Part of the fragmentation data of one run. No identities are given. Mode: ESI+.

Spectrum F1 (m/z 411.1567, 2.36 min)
Major at m/z 365.148	409.196.
Minor at m/z 171.137	217.019	233.076	321.125	366.152	367.148	389.890	391.200.

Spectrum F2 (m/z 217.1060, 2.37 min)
Major at m/z 157.088	217.105.
Minor at m/z 140.003	169.040	175.927	176.966	199.091	199.997	200.105	201.040.

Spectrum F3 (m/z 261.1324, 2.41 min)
Major at m/z 261.134.
Minor at m/z 122.097	146.046	160.989	219.079	233.906	239.071	239.929	243.127	243.161.

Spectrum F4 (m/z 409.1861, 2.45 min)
Major at m/z 409.183.
Minor at m/z 149.107	207.055	251.077	277.096	312.880	321.130	384.042	388.833	407.190.

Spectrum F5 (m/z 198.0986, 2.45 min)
Major at m/z 89.063	95.027	133.084	137.061	149.038	153.074	165.062	175.087	193.065	198.100.

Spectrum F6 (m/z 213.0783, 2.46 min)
Major at m/z 138.032	213.076.
Minor at m/z 107.087	109.064	118.955	131.003	160.991	182.059	191.062	205.014.

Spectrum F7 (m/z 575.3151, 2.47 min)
Major at m/z 205.091.
Minor at m/z 183.078	206.094	390.201	390.698.

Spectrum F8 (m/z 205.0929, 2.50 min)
Major at m/z 183.079	205.091.
Minor at m/z 126.048	130.073	139.052	141.055	161.065	184.092	185.067	189.044.

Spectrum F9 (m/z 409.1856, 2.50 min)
Major at m/z 407.196	409.187.
Minor at m/z 168.032	292.904	300.195	310.097	320.105	368.897	370.874	389.260.

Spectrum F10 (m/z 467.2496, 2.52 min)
Major at m/z 467.246.
Minor at m/z 188.972	201.132	248.011	271.073	317.931	342.151	374.113	436.905	465.696.

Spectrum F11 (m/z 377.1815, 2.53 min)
Major at m/z 266.172	300.163	320.098	377.179.
Minor at m/z 201.014	201.056	239.101	255.058	265.046	349.877.

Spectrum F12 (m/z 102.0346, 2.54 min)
Major at m/z 79.017	84.963	88.024	97.030.
Minor at m/z 98.045.

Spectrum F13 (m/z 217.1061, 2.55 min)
Major at m/z 217.107.
Minor at m/z 117.998	157.087	157.988	185.015	190.126	192.962	199.990.

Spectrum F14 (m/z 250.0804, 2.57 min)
Major at m/z 107.050	184.057	193.066	250.077.
Minor at m/z 128.020	158.995	172.057	185.044	221.045	237.028.

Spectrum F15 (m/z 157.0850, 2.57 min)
Major at m/z 97.961	157.085.

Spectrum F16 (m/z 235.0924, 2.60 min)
Major at m/z 138.036	147.039	160.044	193.023	205.015	213.076	235.090.
Minor at m/z 171.035	182.059	223.052.

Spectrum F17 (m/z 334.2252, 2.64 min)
Major at m/z 215.128	334.224.
Minor at m/z 216.133.

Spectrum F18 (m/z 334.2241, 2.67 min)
Major at m/z 105.034	116.038	120.060	139.060	150.062	161.072	199.136	215.123	298.120	301.052.

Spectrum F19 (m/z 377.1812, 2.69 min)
Major at m/z 136.070	196.082	197.043	216.087	268.095	270.089	276.087	316.051	319.179	377.184.

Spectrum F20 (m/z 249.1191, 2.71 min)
Major at m/z 227.104	249.118.
Minor at m/z 161.063	174.073	183.078	189.043	196.087	205.091	207.058	233.071.

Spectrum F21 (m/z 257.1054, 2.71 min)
Major at m/z 138.028	139.153	160.054	170.052	182.056	198.053	212.209	239.144	248.034	257.103.

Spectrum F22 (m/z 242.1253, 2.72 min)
Major at m/z 127.041	166.082	173.058	188.095	191.938	197.109	201.980	242.126.
Minor at m/z 207.067	236.916.

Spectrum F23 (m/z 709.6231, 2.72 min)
Major at m/z 249.114	366.192	605.216	621.185.
Minor at m/z 251.103	457.113	592.231	602.714	628.683	630.214.

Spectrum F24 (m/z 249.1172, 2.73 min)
Major at m/z 227.104	249.114.
Minor at m/z 159.079	161.061	183.081	189.045	189.090	205.089	216.078	231.105.

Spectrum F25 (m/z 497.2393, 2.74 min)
Major at m/z 181.048	211.118	275.012	395.979	410.066	493.798	495.240	497.238.
Minor at m/z 243.025	283.156.

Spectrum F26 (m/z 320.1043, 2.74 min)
Major at m/z 158.997	167.071	189.090	192.043	249.118	271.043	297.147	301.023	320.102.
Minor at m/z 219.080.

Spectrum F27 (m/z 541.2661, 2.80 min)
Major at m/z 541.264.
Minor at m/z 181.051	182.053	199.100	261.098	410.157	458.788	480.321	536.295	539.269.

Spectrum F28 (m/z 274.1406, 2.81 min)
Major at m/z 193.067	272.134	274.140.
Minor at m/z 89.057	142.058	176.084	199.055	239.071	251.118	257.251.

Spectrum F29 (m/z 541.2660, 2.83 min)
Major at m/z 139.055	161.062	245.879	248.944	303.139	426.830	481.250	515.152	539.270	541.269.

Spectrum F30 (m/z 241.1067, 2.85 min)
Major at m/z 241.105.
Minor at m/z 107.052	129.956	193.041	195.056	210.057	215.080	222.068	223.144	231.089.

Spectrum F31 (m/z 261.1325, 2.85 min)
Major at m/z 261.131.
Minor at m/z 117.056	123.046	157.083	176.971	215.089	237.063.

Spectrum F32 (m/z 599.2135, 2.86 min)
Major at m/z 205.048	599.207.
Minor at m/z 209.039	249.114	282.169	331.156	421.176	423.198	554.275	568.211.

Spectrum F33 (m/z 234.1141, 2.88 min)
Major at m/z 234.112.
Minor at m/z 168.072	179.033	193.042	196.072	198.929	205.091	212.097	213.100	225.074.

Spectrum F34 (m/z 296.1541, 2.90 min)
Major at m/z 181.050	220.072	296.156.
Minor at m/z 159.071	197.117	202.105	213.094	253.077	264.075	284.090.

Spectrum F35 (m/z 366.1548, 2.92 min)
Major at m/z 366.152.
Minor at m/z 109.065	113.023	234.861	254.141	274.126	276.124	294.131	295.138	347.205.

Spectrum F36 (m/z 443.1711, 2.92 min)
Major at m/z 443.167.
Minor at m/z 103.040	123.043	132.093	249.111	301.078	371.227	400.119	425.181	441.307.

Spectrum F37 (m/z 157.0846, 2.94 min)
Major at m/z 157.083.
Minor at m/z 95.079	95.093	102.970	111.080	120.982	124.977	138.991.

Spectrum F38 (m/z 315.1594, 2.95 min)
Major at m/z 315.158.
Minor at m/z 89.061	133.086	177.113	188.102	189.048	233.070	251.081	277.092	293.144.

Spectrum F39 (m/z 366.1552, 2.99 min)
Major at m/z 366.155.
Minor at m/z 180.098	195.016	259.117	269.077	276.122	285.187	322.124	336.246	364.260.

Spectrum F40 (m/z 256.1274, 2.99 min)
Major at m/z 234.106	256.126.
Minor at m/z 189.044	205.082	207.051	229.040	231.068	234.953	239.069	239.149.

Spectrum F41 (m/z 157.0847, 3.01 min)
Major at m/z 157.084.
Minor at m/z 95.086	126.042.

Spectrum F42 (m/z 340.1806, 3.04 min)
Major at m/z 340.178.
Minor at m/z 205.085	269.916	306.102	306.156	322.216	329.707	338.176	338.237	338.675.

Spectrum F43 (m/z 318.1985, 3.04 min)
Major at m/z 89.061	99.066	133.087	144.065	177.116	204.070	241.099	242.083	246.071	297.104.

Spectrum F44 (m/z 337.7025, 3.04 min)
Major at m/z 133.083	166.090	188.100	189.046	241.151	251.084	254.133	289.092	306.107	315.112.

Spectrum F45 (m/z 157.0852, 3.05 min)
Major at m/z 157.083.
Minor at m/z 95.085	106.963	115.969	123.080	125.971	133.976	138.994	139.962.

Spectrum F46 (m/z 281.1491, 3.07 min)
Major at m/z 202.100	219.085	252.079	258.170	281.145.
Minor at m/z 119.033	193.067	203.912	238.080	264.154.

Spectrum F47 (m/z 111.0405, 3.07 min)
Major at m/z 74.982	88.022	97.032.
Minor at m/z 91.030.

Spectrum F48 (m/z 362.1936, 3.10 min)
Major at m/z 362.194.
Minor at m/z 89.061	133.087	188.106	245.068	263.079	284.686	299.337	350.956	360.184.

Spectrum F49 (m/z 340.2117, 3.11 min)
Major at m/z 89.057	133.086	177.114	204.075	261.141	266.042	290.023	298.144	322.890	338.200.

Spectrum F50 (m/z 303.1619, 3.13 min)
Major at m/z 303.162.
Minor at m/z 103.078	147.103	193.068	207.071	211.102	259.174	284.178	287.162	301.155.

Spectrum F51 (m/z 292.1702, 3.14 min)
Major at m/z 85.090	89.062	103.075	133.085	134.094	157.081	177.111	178.118	283.165.
Minor at m/z 245.077.

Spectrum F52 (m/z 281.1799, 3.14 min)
Major at m/z 89.060	98.062	98.106	103.078	107.072	133.090	218.117	246.108	269.034	269.113.

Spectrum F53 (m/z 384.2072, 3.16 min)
Major at m/z 384.206.
Minor at m/z 89.056	133.086	177.114	263.108	283.177	373.223	373.709	381.697	382.198.

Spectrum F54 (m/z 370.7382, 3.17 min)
Major at m/z 89.062	107.071	131.072	133.085	177.115	221.139	239.149	309.189	318.195	369.177.

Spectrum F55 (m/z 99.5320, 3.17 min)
Major at m/z 79.017	80.991	88.021	97.027.

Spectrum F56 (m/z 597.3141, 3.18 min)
Major at m/z 539.301	597.310.
Minor at m/z 311.105	399.155	431.130	451.241	463.125	475.844	519.302	595.217.

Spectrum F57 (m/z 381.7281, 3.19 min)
Major at m/z 89.060	91.053	130.038	133.090	133.116	177.113	203.130	235.123	257.242	262.862.

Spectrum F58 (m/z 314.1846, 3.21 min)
Major at m/z 89.060	103.075	133.087	147.103	177.112	221.136.
Minor at m/z 155.100	178.114	195.121	283.176.

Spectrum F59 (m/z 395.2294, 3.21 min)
Major at m/z 89.060	131.072	133.087	177.113	232.128	283.175.
Minor at m/z 102.071	166.087	188.099	221.135.

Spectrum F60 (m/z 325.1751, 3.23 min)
Major at m/z 325.173.
Minor at m/z 95.084	103.076	161.067	181.042	214.126	289.086	316.698	323.177	323.205.

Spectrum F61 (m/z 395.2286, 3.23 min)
Major at m/z 89.060	90.065	133.089	205.138	393.221.
Minor at m/z 131.071	232.139	235.108	255.927	316.713.

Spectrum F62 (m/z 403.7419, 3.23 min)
Major at m/z 87.044	89.061	133.092	232.934	233.069	283.178	284.026	301.217	395.229	395.730.

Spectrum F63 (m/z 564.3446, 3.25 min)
Major at m/z 147.058	147.105	191.077	269.074	338.082	505.255	529.297	545.677	547.311	564.339.

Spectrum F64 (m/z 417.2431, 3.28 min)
Major at m/z 89.060	133.087	166.092	177.113	233.083.
Minor at m/z 134.092	221.146	239.140	283.177	385.701.

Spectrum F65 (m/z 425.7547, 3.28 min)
Major at m/z 89.059	133.086	177.111	178.112	417.235	417.741.
Minor at m/z 196.085	210.121	232.130	233.071.

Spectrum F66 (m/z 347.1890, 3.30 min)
Major at m/z 347.184.
Minor at m/z 90.065	165.056	181.089	275.099	299.128	308.891	329.191	331.212	345.172.

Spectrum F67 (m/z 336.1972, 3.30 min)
Major at m/z 103.075	174.074	177.112	178.111	195.112	280.103	296.088	298.127	310.103	329.097.

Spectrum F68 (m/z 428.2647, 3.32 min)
Major at m/z 89.060	133.087	177.113	283.176.
Minor at m/z 87.046	131.072	199.124	221.137	243.150	327.206.

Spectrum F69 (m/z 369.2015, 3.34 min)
Major at m/z 369.199.
Minor at m/z 103.076	133.087	147.102	188.103	195.110	358.710	366.689	367.206	367.698.

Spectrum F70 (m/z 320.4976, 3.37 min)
Major at m/z 115.062	175.087	189.046	207.060	233.068	240.112	262.131	271.129	294.152	306.156.

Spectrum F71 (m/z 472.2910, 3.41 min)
Major at m/z 89.060	133.087	177.113	221.139.
Minor at m/z 131.070	134.089	155.101	178.116	199.124	283.175.

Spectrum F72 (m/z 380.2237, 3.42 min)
Major at m/z 103.078	148.104	177.115	211.045	216.116	261.091	262.141	312.018	340.830	356.722.

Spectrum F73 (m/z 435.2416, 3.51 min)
Major at m/z 89.060	103.076	133.085	177.112	433.226	435.239.
Minor at m/z 255.125	350.873	432.736	433.729.

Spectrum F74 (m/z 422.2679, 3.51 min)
Major at m/z 89.058	103.078	133.089	151.090	177.116	207.057	251.077	283.171	407.182.
Minor at m/z 327.233.

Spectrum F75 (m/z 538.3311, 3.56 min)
Major at m/z 89.059	243.152	265.745	271.102	281.097	295.192	365.145	371.129	386.159	401.872.

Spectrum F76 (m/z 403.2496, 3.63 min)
Major at m/z 89.060	102.068	133.087	177.112	221.139	283.175.
Minor at m/z 131.069	155.100	265.168	383.147.

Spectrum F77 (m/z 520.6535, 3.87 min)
Major at m/z 89.060	133.085	177.112	221.138	283.177.
Minor at m/z 131.072	155.099	199.125	265.166	507.493.

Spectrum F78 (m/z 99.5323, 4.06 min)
Major at m/z 79.018	88.022.
Minor at m/z 79.999.

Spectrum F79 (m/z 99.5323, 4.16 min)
Major at m/z 79.017	88.021.
Minor at m/z 86.863	97.028.

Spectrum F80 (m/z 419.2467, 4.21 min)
Major at m/z 117.092	275.165	393.143	417.255	419.243.
Minor at m/z 166.056	231.122	343.078	378.870	406.958.

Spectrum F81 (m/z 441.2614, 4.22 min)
Major at m/z 191.130	441.259.
Minor at m/z 99.046	103.076	117.092	175.101	260.133	303.046	407.107	419.010.

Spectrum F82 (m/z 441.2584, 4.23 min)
Major at m/z 202.118	441.259.
Minor at m/z 89.060	103.076	117.090	177.113	290.186	438.294	438.745	438.783.

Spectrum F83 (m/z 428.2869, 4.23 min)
Major at m/z 103.079	109.071	117.090	133.085	147.108	235.159	239.189	284.143	311.877	376.190.

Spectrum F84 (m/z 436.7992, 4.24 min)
Major at m/z 103.072	117.093	133.086	147.104	191.131	209.096	399.206	433.976	435.159	435.276.

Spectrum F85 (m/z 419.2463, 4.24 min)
Major at m/z 124.077	133.087	176.156	181.054	191.068	254.156	383.182	383.745	394.377	417.253.

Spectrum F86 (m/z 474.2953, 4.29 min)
Major at m/z 103.075	124.079	131.106	133.085	147.102	193.065	204.089	235.158	319.106	449.952.

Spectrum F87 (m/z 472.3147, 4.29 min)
Major at m/z 103.075	104.075	121.065	133.084	191.104	242.112	247.075	349.238	470.270	470.773.

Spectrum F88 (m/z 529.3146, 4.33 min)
Major at m/z 89.062	103.078	133.086	177.116	526.295	526.799	527.332	529.308.
Minor at m/z 104.080	195.069.

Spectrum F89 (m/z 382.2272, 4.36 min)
Major at m/z 380.220	382.225.
Minor at m/z 131.113	158.102	199.096	297.185	323.744	336.388	340.861	353.182.

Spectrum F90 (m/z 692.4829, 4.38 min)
Major at m/z 87.043	102.070	103.078	117.095	133.085	177.112	431.243	692.479.
Minor at m/z 233.069	616.354.

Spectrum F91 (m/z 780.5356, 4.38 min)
Major at m/z 780.533.
Minor at m/z 89.059	103.075	117.089	133.087	161.122	177.116	191.123	430.827	682.546.

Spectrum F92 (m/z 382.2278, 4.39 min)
Major at m/z 103.078	207.122	350.892	351.375	379.714	382.226.
Minor at m/z 161.115	163.984	204.101	215.006.

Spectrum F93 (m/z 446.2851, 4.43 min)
Major at m/z 89.063	103.075	117.091	133.086	147.104	161.119	177.114	191.128	224.133.
Minor at m/z 187.116.

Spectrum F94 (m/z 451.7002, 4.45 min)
Major at m/z 89.061	103.073	214.986	311.030	431.192	434.329	440.193	440.689	448.772	449.261.

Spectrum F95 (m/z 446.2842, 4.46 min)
Major at m/z 87.043	103.078	117.090	133.090	147.103	161.120	238.146	245.136	246.139	345.192.

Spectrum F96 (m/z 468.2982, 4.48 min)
Major at m/z 89.061	103.075	117.088	147.103	161.117	177.109	202.112	246.146	255.134	281.201.

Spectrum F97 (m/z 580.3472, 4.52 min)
Major at m/z 580.342.
Minor at m/z 103.076	117.093	133.088	147.101	161.115	253.162	577.332	577.862	578.362.

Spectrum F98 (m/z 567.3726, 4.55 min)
Major at m/z 89.059	103.076	117.093	131.107	133.089	147.101	224.131	235.154	265.088	565.326.

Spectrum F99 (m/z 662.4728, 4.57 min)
Major at m/z 161.118	662.469.
Minor at m/z 89.058	103.075	117.092	133.090	147.101	177.111	343.210	659.359.

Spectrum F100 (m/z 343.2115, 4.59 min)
Major at m/z 343.207.
Minor at m/z 133.085	181.042	212.113	247.111	260.108	284.128	322.907	327.197	341.264.

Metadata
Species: Homo sapiens
Mass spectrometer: maXis
Study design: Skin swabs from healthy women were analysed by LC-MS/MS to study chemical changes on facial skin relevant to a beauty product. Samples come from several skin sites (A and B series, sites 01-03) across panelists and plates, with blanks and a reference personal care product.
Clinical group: healthy
Method: C18 reverse phase, ESI positive, maXis
Extract: ethanol-water 1:1
Material: facial skin swab
Project: Shiseido skin samples
Accession: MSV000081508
